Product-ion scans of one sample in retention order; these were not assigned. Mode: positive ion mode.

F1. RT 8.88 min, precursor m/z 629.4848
Peak m/z|Relative
627.4675|100.0
627.4210|49.0
263.2295|45.5
273.1873|45.1
626.5050|43.3
319.1578|42.5
113.0907|40.8
339.2755|34.8
233.0808|33.5
399.2477|31.8
613.4926|31.3
261.2038|30.1
283.1356|30.1
627.2982|29.6
217.1413|29.2
341.2547|27.5
98.0734|26.2
517.4102|26.2
571.4605|26.2
311.2565|24.9
159.1185|23.6
275.1906|22.3
296.2269|22.3
320.2373|22.3
174.1421|21.9
260.2092|21.9
335.2484|21.9
597.4327|21.5

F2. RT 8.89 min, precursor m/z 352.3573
Peak m/z|Relative
184.1621|100.0
350.2925|87.8
127.1052|75.6
199.1806|74.4
240.2299|64.6
222.0570|61.0
193.1228|58.5
198.1769|58.5
175.0790|57.3
254.2045|53.7
151.0880|51.2
182.0873|51.2
333.2844|45.1
98.9759|43.9
285.2197|42.7
213.2108|40.3
332.2713|40.3
236.1049|39.0
308.1814|39.0
350.1270|26.8

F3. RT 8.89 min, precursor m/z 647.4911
Peak m/z|Relative
337.1034|100.0
645.4781|13.5
339.2858|11.1
631.5043|9.4
335.2075|7.3
335.2355|7.1
151.1086|5.8
391.2255|5.4
227.1285|5.2
264.2798|5.1
282.2835|4.9
367.2747|4.8
279.0726|4.6
453.2997|4.6
379.3527|4.5
365.2662|4.5
227.1889|4.3
615.4803|4.1
215.1302|4.1
381.3241|4.1
264.2554|4.0
239.1348|3.8
334.2657|3.8
406.3342|3.8
365.3620|3.7
313.1745|3.6
507.4008|3.6
103.0688|3.5

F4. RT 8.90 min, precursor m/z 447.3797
Peak m/z|Relative
447.3793|100.0
445.2303|55.9
181.0827|28.2
179.0641|20.3
171.1185|17.9
275.2376|16.7
182.0929|16.4
136.0862|15.9
139.0768|14.9
153.0577|14.9
121.0390|14.6
177.1247|14.6
181.0495|14.6
307.1805|14.6
445.1331|14.6
195.1060|14.4
315.0999|14.4
166.1293|13.8
389.1349|13.6
153.0762|13.3
206.1565|13.1
290.2027|12.8
427.2791|12.3
261.8119|11.3
255.1755|11.0
390.1604|10.8
445.3678|10.5
229.1643|9.7

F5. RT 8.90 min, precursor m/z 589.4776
Peak m/z|Relative
589.4717|100.0
308.2264|50.3
587.4265|35.9
262.2149|27.0
587.4794|26.0
207.2084|25.3
261.2052|23.0
179.1414|22.7
293.1723|22.0
345.2502|21.4
244.2109|21.1
161.1415|20.7
183.1299|20.4
81.0337|19.4
337.0622|19.1
333.2085|18.8
385.3078|18.8
226.2264|18.4
295.2453|17.8
571.4822|17.8
190.1666|17.4
307.2630|16.8
335.2513|16.8
492.3810|16.8
135.1162|16.4
317.1446|16.4
121.0931|16.1
217.1778|16.1

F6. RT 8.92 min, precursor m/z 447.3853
Peak m/z|Relative
447.3858|100.0
445.2348|36.7
445.2136|29.7
181.0485|18.2
143.0945|17.4
259.0298|15.4
371.1553|14.4
405.3706|13.4
237.1507|12.8
127.0683|12.6
151.0951|12.6
389.1639|12.6
209.1254|12.2
132.1001|11.4
195.0998|10.6
240.1999|10.6
293.1846|10.6
168.9495|10.4
238.1035|10.4
349.3585|10.2
315.1042|10.0
139.0773|9.4
209.1559|9.2
221.1126|9.0
265.1806|8.6
403.4024|8.6
429.3520|8.4
343.1662|8.2

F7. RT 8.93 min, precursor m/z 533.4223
Peak m/z|Relative
262.2522|100.0
533.4257|94.9
531.3823|79.2
516.4830|42.3
517.4604|23.4
531.3079|22.4
516.3934|21.8
251.2039|20.2
248.1654|17.5
271.2407|15.9
93.0684|15.4
349.2891|15.1
263.2558|14.8
199.1384|14.6
239.1818|14.3
415.2534|14.3
168.0934|13.7
319.1915|13.5
186.1681|13.2
305.1195|13.2
175.1496|12.9
230.1145|12.9
515.3433|12.9
387.2993|12.7
407.2834|12.7
447.3228|12.4
387.3352|12.1
280.2678|11.6

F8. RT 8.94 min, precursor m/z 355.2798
Peak m/z|Relative
355.2770|100.0
353.3544|21.0
284.2856|14.7
353.2487|11.2
177.1757|10.3
222.0486|6.9
277.2005|6.9
352.3427|6.8
241.0256|5.7
339.2488|5.5
353.3094|5.1
353.2820|4.7

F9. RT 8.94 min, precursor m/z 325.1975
Peak m/z|Relative
325.1935|100.0
214.1272|17.0
261.9062|15.8
323.2834|14.8
256.2658|14.6
309.2593|14.6
305.1411|13.3
307.2905|10.3
269.1211|7.6
323.2530|7.3

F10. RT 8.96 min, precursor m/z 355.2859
Peak m/z|Relative
353.3584|100.0
97.0995|42.9
353.2870|36.7
285.2915|31.6
99.0797|31.1
353.2379|24.9
323.2021|23.7
296.1987|23.2
353.1500|20.9
314.2745|18.7
178.0817|17.0
229.0959|17.0
339.9078|17.0

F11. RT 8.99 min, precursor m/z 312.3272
Peak m/z|Relative
294.3209|100.0
310.2557|64.6
310.2212|58.7
225.2283|45.4
225.1994|32.5
123.1204|22.9
242.2067|22.9
86.0901|21.2
95.0888|20.4
149.0583|18.3
275.1926|17.9
276.1534|17.5
310.1629|16.2
294.2432|13.3
193.1197|5.0

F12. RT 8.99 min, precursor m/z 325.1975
Peak m/z|Relative
325.2005|100.0
109.0646|13.2
136.9780|12.6
247.2054|8.3
296.3323|8.1
307.2646|8.1
280.2296|7.9
282.2820|7.9
256.2592|7.0
283.2526|6.3
169.0756|4.3
256.8618|3.1

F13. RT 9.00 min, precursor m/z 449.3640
Peak m/z|Relative
449.3588|100.0
447.3808|54.3
186.1837|16.4
179.1775|15.6
447.2988|7.7
141.0723|6.9
139.0689|6.1
163.0739|6.1
187.1944|6.1
271.2543|6.0
165.1026|5.8
337.0934|5.6
227.1180|5.5
343.2241|5.3
125.1281|5.2
317.1724|5.2
260.0225|5.1
164.0952|4.7
223.1252|4.7
195.1483|4.6
335.2666|4.5
447.2116|4.3
430.1826|4.2
335.1176|3.8
431.3251|3.7
447.2409|3.1
278.2629|2.9
432.3061|2.9

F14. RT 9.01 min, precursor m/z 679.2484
Peak m/z|Relative
365.1362|100.0
337.1022|31.7
366.1364|18.9
338.1096|10.6
677.5062|4.9
367.1432|2.8
243.1027|2.1
676.5359|2.1

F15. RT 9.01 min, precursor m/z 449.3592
Peak m/z|Relative
449.3560|100.0
447.3886|50.6
447.3345|26.2
191.0923|19.7
186.1891|16.4
168.1764|16.2
137.0941|12.9
405.2834|11.1
167.0718|10.7
235.1724|9.0
361.3092|8.8
176.0878|8.4
215.1454|8.4
405.0787|8.4
390.1715|7.8
371.1571|7.6
401.3954|7.6
387.3715|6.1
447.1938|4.5
406.8682|3.1

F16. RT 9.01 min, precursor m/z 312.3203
Peak m/z|Relative
310.2557|100.0
137.0945|36.1
119.0855|34.3
256.2784|32.6
225.2295|32.0
125.0854|30.2
294.2440|29.6
293.2025|28.4
149.0598|27.2
242.1875|26.6
265.2216|24.9
109.1070|24.3
165.1290|23.1
212.1525|20.1
259.1729|20.1
229.2055|16.6
294.2938|16.6

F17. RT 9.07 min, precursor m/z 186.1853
Peak m/z|Relative
186.1852|100.0
168.5470|13.6
168.8970|12.5
167.3267|10.0

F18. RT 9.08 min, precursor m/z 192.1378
Peak m/z|Relative
192.1409|100.0
105.0718|55.3
122.0953|42.2
106.0763|13.8
123.1071|13.6
105.0369|12.2
122.0648|4.4

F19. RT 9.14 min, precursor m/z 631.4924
Peak m/z|Relative
631.4870|100.0
277.2173|59.1
339.2888|35.4
615.4888|22.1
351.2456|21.8
341.2675|20.9
629.4858|19.5
227.1266|19.1
231.2137|17.5
133.1038|17.2
613.4709|17.2
614.4551|17.2
229.1133|16.6
99.0816|15.9
160.1242|15.4
340.3040|15.4
293.2024|15.2
353.2698|14.7
95.0732|14.5
179.1409|14.5
616.4965|14.5
152.1015|14.3
211.0816|14.3
251.1715|14.3
533.4268|14.0
257.2165|13.8
299.2494|13.3
101.0588|12.9

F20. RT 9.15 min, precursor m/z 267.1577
Peak m/z|Relative
267.1549|100.0
221.1200|23.9
153.1302|21.8
155.0488|19.6
139.0777|11.8

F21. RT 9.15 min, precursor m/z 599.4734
Peak m/z|Relative
411.3555|100.0
597.4637|60.2
149.0595|40.7
412.3471|37.8
175.1434|27.0
317.1591|23.3
431.3547|23.3
240.2609|23.0
313.2377|20.6
338.1071|19.5
191.1236|19.2
526.1552|17.7
365.1431|17.4
596.4918|17.1
338.2823|16.9
173.1295|16.6
285.2374|16.6
267.1586|15.7
289.0981|15.7
341.2069|15.7
423.3965|15.4
188.1484|15.1
412.3126|15.1
319.1979|14.8
330.1807|14.3
483.3611|14.3
373.3492|14.0
575.4233|14.0

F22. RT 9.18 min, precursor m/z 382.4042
Peak m/z|Relative
382.4057|100.0
312.3262|15.0
217.2050|7.4
380.3502|5.7
229.1635|5.4
177.1064|5.1
142.1110|4.5
275.2909|4.2
323.1828|3.9
313.3510|3.4
338.3346|3.3
186.1379|1.5

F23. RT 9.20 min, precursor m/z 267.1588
Peak m/z|Relative
249.1532|100.0
251.1698|51.6
265.1004|47.6
173.1591|44.5
205.1854|39.7

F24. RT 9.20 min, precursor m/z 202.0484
Peak m/z|Relative
202.0472|100.0
202.1300|21.3

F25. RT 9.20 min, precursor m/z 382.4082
Peak m/z|Relative
382.4083|100.0
131.0855|13.1
109.0689|10.3
380.3796|9.6
376.0922|8.8
161.0920|8.7
363.3242|8.5
312.3233|8.1
380.2591|8.1
364.2706|6.8

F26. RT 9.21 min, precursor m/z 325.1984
Peak m/z|Relative
323.1943|100.0
269.1279|85.5
256.2539|83.7
149.0935|81.8
309.3380|81.8
238.2409|80.0
199.1264|76.4
256.2200|71.0

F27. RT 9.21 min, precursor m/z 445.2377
Peak m/z|Relative
443.3394|100.0
343.1657|27.4
405.3279|23.8
149.0260|23.5
234.0786|22.0
344.1800|19.8
249.2169|19.5
389.1751|18.8
155.0679|18.4
182.1102|18.4
429.1076|18.0
291.2192|17.7
233.0799|17.3
243.1124|16.6
217.1042|15.9
442.4971|14.4
443.4671|13.4
206.1595|11.5
259.0291|11.2
443.4008|10.8

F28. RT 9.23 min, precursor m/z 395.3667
Peak m/z|Relative
174.1278|100.0
288.2726|87.9
117.0712|84.6
159.1171|82.4
393.2144|74.7
393.1466|66.0
138.1399|57.2
173.1376|56.0
101.0605|52.7
210.1078|49.5
213.1654|47.3
338.0920|47.3
134.1017|45.1
209.1135|45.1
295.2323|45.1
379.3405|45.1
184.1107|42.8
339.3007|40.7
179.1796|36.3
241.1710|36.3
105.0700|19.8
207.1972|18.7

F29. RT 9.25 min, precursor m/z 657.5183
Peak m/z|Relative
655.4816|100.0
637.4885|24.7
366.1322|22.8
466.2904|19.8
381.1090|19.0
381.2197|19.0
445.1431|17.7
394.2926|17.1
418.1996|17.1
376.2561|16.6
371.2203|16.1
403.1900|16.1
262.1724|15.8
278.2258|15.8
311.1614|15.3
307.2691|15.0
163.1227|14.2
654.5084|14.2
375.2524|13.7
135.1191|13.4
371.2952|13.4
241.1630|13.1
263.1528|13.1
488.7582|13.1
655.2770|12.9
281.2651|12.3
297.2421|12.3
323.2542|12.3

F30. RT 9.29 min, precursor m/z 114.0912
Peak m/z|Relative
114.0900|100.0
95.0629|20.0

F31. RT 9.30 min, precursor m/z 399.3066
Peak m/z|Relative
399.3087|100.0
199.0723|10.2
226.9775|7.9
226.0420|6.8
149.0592|6.5
192.1503|6.2
163.0746|5.8
365.2347|5.8
379.3111|5.6
338.1123|5.5
216.1792|5.0
274.1549|5.0
337.1185|4.8
397.2816|4.5
163.0547|1.7

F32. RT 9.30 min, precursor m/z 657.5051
Peak m/z|Relative
657.5092|100.0
655.4852|26.9
654.5348|11.4
319.2264|10.8
365.1321|9.6
302.2092|9.0
371.2473|7.8
399.2392|7.5
109.0936|7.2
183.1604|6.9
338.1254|6.7
337.1106|6.4
489.3459|6.2
177.1128|6.1
262.2464|5.9
655.3932|5.7
149.1259|5.6
208.1263|5.6
377.2298|5.6
258.1824|5.5
362.2063|5.5
642.5775|5.5
299.0204|5.4
386.2961|5.3
335.2527|5.1
459.2761|5.1
123.1014|5.0
375.2371|5.0

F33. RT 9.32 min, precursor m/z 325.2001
Peak m/z|Relative
323.1803|100.0
182.0392|88.2
167.1086|85.5
226.1288|60.5
265.1080|60.5
211.0748|59.2
298.2003|59.2
265.1384|50.0
277.1753|50.0
171.1094|44.8
239.2265|43.5
323.1457|32.9
307.1853|30.3
244.9156|26.3

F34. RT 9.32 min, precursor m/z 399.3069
Peak m/z|Relative
399.3069|100.0
140.0815|10.8
163.0584|9.7
149.1366|8.1
271.2336|7.0
252.1093|6.6
397.3255|5.9
339.3274|4.4
397.3663|4.1
248.9175|2.7
288.8269|1.9

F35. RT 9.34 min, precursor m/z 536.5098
Peak m/z|Relative
262.2498|100.0
518.4920|86.7
264.2658|29.6
519.4963|21.8
263.2495|20.7
236.2297|15.6
282.2817|10.7
280.2665|9.7
250.2469|8.5
252.2647|7.5
265.2615|6.8
310.2317|6.6
254.2524|6.5
518.3226|6.0
274.8108|5.0
520.4980|4.8
518.3745|4.5
95.0565|4.3
262.1750|4.2
324.1954|4.2
135.1166|3.8
253.2583|3.7
209.1803|3.6
520.4409|3.6
533.4196|3.6
494.3983|3.4
253.1746|3.4
261.2227|3.4

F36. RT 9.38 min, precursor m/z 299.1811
Peak m/z|Relative
299.1815|100.0
209.1231|41.1
254.1314|38.7
153.1253|29.2
281.2554|28.0
221.1799|26.2
99.0252|22.6
279.2283|22.6
280.1811|17.3
193.0967|7.7

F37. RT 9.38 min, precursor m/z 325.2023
Peak m/z|Relative
325.1989|100.0
196.0727|11.1
211.0720|9.0
225.1441|8.7

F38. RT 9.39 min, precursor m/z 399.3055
Peak m/z|Relative
399.3043|100.0
397.3463|16.7
229.1960|11.1
355.2029|7.2
199.0688|6.8
327.2306|6.7
397.2745|6.1
395.0990|5.8
275.2742|3.9
109.1131|2.3

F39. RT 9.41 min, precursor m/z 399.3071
Peak m/z|Relative
399.3088|100.0
397.3062|14.1
199.0789|10.8
159.1154|10.6
397.3418|8.2
381.3209|7.7
157.1019|7.3
146.0761|7.1
231.7674|6.6
341.0982|6.6
381.3890|6.4
397.2755|4.9
396.1052|4.8

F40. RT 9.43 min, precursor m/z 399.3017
Peak m/z|Relative
397.3612|100.0
337.1075|57.3
299.1782|53.9
291.2997|51.7
177.1123|47.2
125.9759|44.9
397.2923|43.8
163.0698|41.5

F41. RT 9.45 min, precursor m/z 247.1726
Peak m/z|Relative
124.0791|100.0
181.9637|67.1
206.1646|17.1

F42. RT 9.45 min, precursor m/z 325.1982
Peak m/z|Relative
325.1936|100.0
229.0246|21.6
282.1142|12.1
323.1909|9.5
323.2273|8.0
229.1002|4.7

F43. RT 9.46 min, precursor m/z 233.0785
Peak m/z|Relative
233.0779|100.0
233.1285|11.9
232.1400|4.5
233.2193|2.4

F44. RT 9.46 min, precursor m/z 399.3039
Peak m/z|Relative
109.0582|100.0
117.0722|95.8
261.0930|77.5
255.1508|70.4
163.1078|64.8
355.1971|64.8
256.1737|62.0
397.3614|50.7
347.2125|36.6

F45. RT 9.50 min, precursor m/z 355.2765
Peak m/z|Relative
355.2798|100.0
146.9759|11.2
279.2393|10.2
222.0522|9.5
289.0191|9.5
189.0970|9.0
353.3583|7.1

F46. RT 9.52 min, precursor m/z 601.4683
Peak m/z|Relative
365.1338|100.0
319.1934|47.8
319.2214|45.9
320.2162|44.0
365.1089|38.6
261.0967|32.4
599.5243|31.9
506.3416|30.9
599.4663|29.5
209.1595|28.0
170.1233|27.5
201.1535|27.1
323.2435|27.1
259.0350|26.1
248.0042|25.6
321.2917|25.6
193.1644|24.2
599.2887|24.2
268.0945|23.7
317.1964|23.7
426.3336|23.7
135.1186|23.2
365.0714|23.2
333.2776|21.3
366.1464|20.8
582.4127|20.8
303.2905|19.8
569.5248|19.3

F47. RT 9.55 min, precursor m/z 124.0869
Peak m/z|Relative
124.0867|100.0
124.0577|12.3
123.9188|2.4

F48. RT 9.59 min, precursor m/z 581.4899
Peak m/z|Relative
193.1954|100.0
175.0095|77.6
262.2569|75.3
263.1194|73.0
300.2171|71.8
314.0608|70.6
211.1530|68.2
149.1370|67.1
297.2045|64.7
215.1873|58.8
238.2330|58.8
337.1077|58.8
365.1151|58.8
310.2196|55.3
279.1606|52.9
330.2270|52.9
297.1741|50.6
265.1439|48.2
387.1556|47.1
246.2272|45.9
175.1154|43.5
306.3069|42.3
156.0699|38.8
201.1753|37.6
567.3711|37.6
263.2228|32.9
460.5022|31.8
337.0051|30.6

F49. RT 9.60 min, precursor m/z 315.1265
Peak m/z|Relative
149.0590|100.0
149.0217|25.3
313.2403|22.7
313.3224|15.0
150.0691|13.9
313.2849|13.2
106.0351|11.4
195.1079|11.0

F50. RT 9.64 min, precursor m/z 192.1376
Peak m/z|Relative
192.1414|100.0
105.0710|15.2
122.0921|11.0
149.0783|8.1

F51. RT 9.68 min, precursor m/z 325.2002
Peak m/z|Relative
325.1967|100.0
187.1215|11.8
223.1440|9.5
243.8809|8.8
256.2655|8.4
207.1845|6.3
279.1476|4.5

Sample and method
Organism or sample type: Homo sapiens
Acquired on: maXis
Study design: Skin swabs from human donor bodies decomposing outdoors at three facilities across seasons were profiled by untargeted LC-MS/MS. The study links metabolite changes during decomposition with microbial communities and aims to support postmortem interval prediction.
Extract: 80% methanol
Treatment: decomposition of donor body outdoors
Method: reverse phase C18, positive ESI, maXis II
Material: skin swab
Clinical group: deceased
Dataset: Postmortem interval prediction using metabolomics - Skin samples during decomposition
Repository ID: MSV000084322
